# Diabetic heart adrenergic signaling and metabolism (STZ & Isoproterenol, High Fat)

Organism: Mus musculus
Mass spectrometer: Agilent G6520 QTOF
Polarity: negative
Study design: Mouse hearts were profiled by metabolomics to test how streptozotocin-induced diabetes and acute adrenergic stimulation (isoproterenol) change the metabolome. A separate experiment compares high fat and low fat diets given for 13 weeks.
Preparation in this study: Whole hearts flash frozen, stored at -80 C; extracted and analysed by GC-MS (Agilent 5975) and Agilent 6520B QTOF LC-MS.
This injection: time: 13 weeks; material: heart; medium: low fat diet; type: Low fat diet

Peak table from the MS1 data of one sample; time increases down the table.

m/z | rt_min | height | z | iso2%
247.030 | 32.10 | 8.1e2 | - | -
826.566 | 32.10 | 7.6e2 | - | -
285.083 | 32.12 | 1.2e3 | - | -
257.911 | 32.12 | 1.1e3 | - | -
759.530 | 32.15 | 1.5e3 | - | -
618.555 | 32.15 | 8.9e2 | - | -
779.504 | 32.15 | 8.2e2 | - | -
208.061 | 32.22 | 7.9e2 | - | -
670.558 | 32.25 | 7.8e2 | - | -
755.469 | 32.28 | 1.3e3 | - | -
275.092 | 32.28 | 8.3e2 | - | -
247.034 | 32.30 | 9.0e2 | - | -
809.550 | 32.32 | 1.6e3 | - | -
838.520 | 32.32 | 1.5e3 | - | -
93.027 | 32.33 | 1.4e3 | - | -
761.491 | 32.33 | 9.7e2 | - | -
766.501 | 32.37 | 3.8e3 | - | -
712.428 | 32.37 | 7.7e2 | - | -
745.456 | 32.38 | 1.1e3 | - | -
257.910 | 32.38 | 7.6e2 | - | -
380.959 | 32.38 | 7.4e2 | - | -
850.508 | 32.40 | 7.5e2 | - | -
817.537 | 32.42 | 1.1e3 | - | -
824.523 | 32.42 | 8.2e2 | - | -
198.942 | 32.43 | 9.0e2 | - | -
751.503 | 32.45 | 1.5e3 | - | -
618.556 | 32.45 | 9.6e2 | - | -
727.498 | 32.50 | 1.2e3 | - | -
781.469 | 32.50 | 1.1e3 | 1 | -
407.141 | 32.52 | 8.8e2 | - | -
247.031 | 32.53 | 1.1e3 | - | -
684.570 | 32.53 | 9.0e2 | - | -
824.515 | 32.53 | 7.9e2 | - | -
208.058 | 32.55 | 1.1e3 | - | -
850.521 | 32.57 | 7.8e2 | - | -
786.500 | 32.58 | 1.3e3 | - | -
778.519 | 32.58 | 1.3e3 | - | -
767.503 | 32.63 | 1.1e3 | - | -
842.531 | 32.63 | 7.4e2 | - | -
793.533 | 32.67 | 9.3e2 | - | -
146.018 | 32.67 | 8.1e2 | - | -
232.910 | 32.67 | 7.4e2 | - | -
728.496 | 32.67 | 7.3e2 | 1 | -
233.029 | 32.70 | 9.4e2 | - | -
752.497 | 32.72 | 1.6e3 | - | -
443.106 | 32.72 | 1.3e3 | - | -
247.036 | 32.73 | 8.7e2 | - | -
233.034 | 32.73 | 8.3e2 | - | -
280.967 | 32.73 | 8.1e2 | - | -
771.526 | 32.73 | 8.0e2 | - | -
807.479 | 32.73 | 7.9e2 | - | -
880.538 | 32.73 | 7.7e2 | - | -
745.463 | 32.77 | 7.7e2 | - | -
911.529 | 32.80 | 2.4e3 | 1 | -
767.508 | 32.80 | 1.3e3 | - | -
331.252 | 32.80 | 1.2e3 | - | -
753.491 | 32.80 | 9.8e2 | - | -
889.536 | 32.81 | 3.7e3 | 1 | -
770.536 | 32.83 | 2.2e3 | 1 | -
146.020 | 32.83 | 9.3e2 | - | -
303.216 | 32.85 | 7.9e2 | - | -
758.488 | 32.86 | 1.3e3 | 1 | -
886.515 | 32.86 | 8.0e2 | - | -
850.525 | 32.86 | 7.6e2 | - | -
835.510 | 32.88 | 1.0e3 | - | -
762.491 | 32.88 | 8.3e2 | - | -
726.488 | 32.90 | 3.6e3 | - | -
232.987 | 32.90 | 9.5e2 | - | -
280.222 | 32.90 | 8.4e2 | - | -
823.532 | 32.91 | 2.7e3 | - | -
817.541 | 32.91 | 1.7e3 | - | -
257.909 | 32.91 | 7.5e2 | - | -
778.529 | 32.93 | 1.3e3 | - | -
840.516 | 32.93 | 1.1e3 | - | -
835.500 | 32.95 | 1.0e3 | - | -
761.497 | 32.96 | 1.8e3 | - | -
754.508 | 32.96 | 1.5e3 | - | -
721.449 | 32.98 | 1.8e3 | - | -
327.216 | 32.98 | 7.5e2 | - | -
701.474 | 32.98 | 7.4e2 | - | -
727.494 | 33.00 | 1.4e3 | - | -
443.114 | 33.00 | 1.1e3 | - | -
136.882 | 33.01 | 8.6e2 | - | -
785.554 | 33.03 | 2.2e3 | - | -
849.532 | 33.03 | 1.9e3 | - | -
805.547 | 33.03 | 8.3e2 | - | -
760.495 | 33.05 | 3.3e3 | - | -
746.479 | 33.05 | 8.0e2 | - | -
861.507 | 33.06 | 7.9e2 | - | -
668.539 | 33.06 | 7.6e2 | 1 | -
808.534 | 33.08 | 9.7e2 | 1 | -
938.961 | 33.08 | 9.4e2 | - | -
778.519 | 33.10 | 1.1e3 | - | -
198.940 | 33.11 | 1.3e3 | - | -
808.543 | 33.11 | 1.0e3 | - | -
780.530 | 33.13 | 9.7e2 | - | -
755.507 | 33.13 | 9.5e2 | - | -
746.484 | 33.13 | 8.9e2 | - | -
753.499 | 33.15 | 7.5e2 | - | -
866.534 | 33.16 | 1.5e3 | - | -
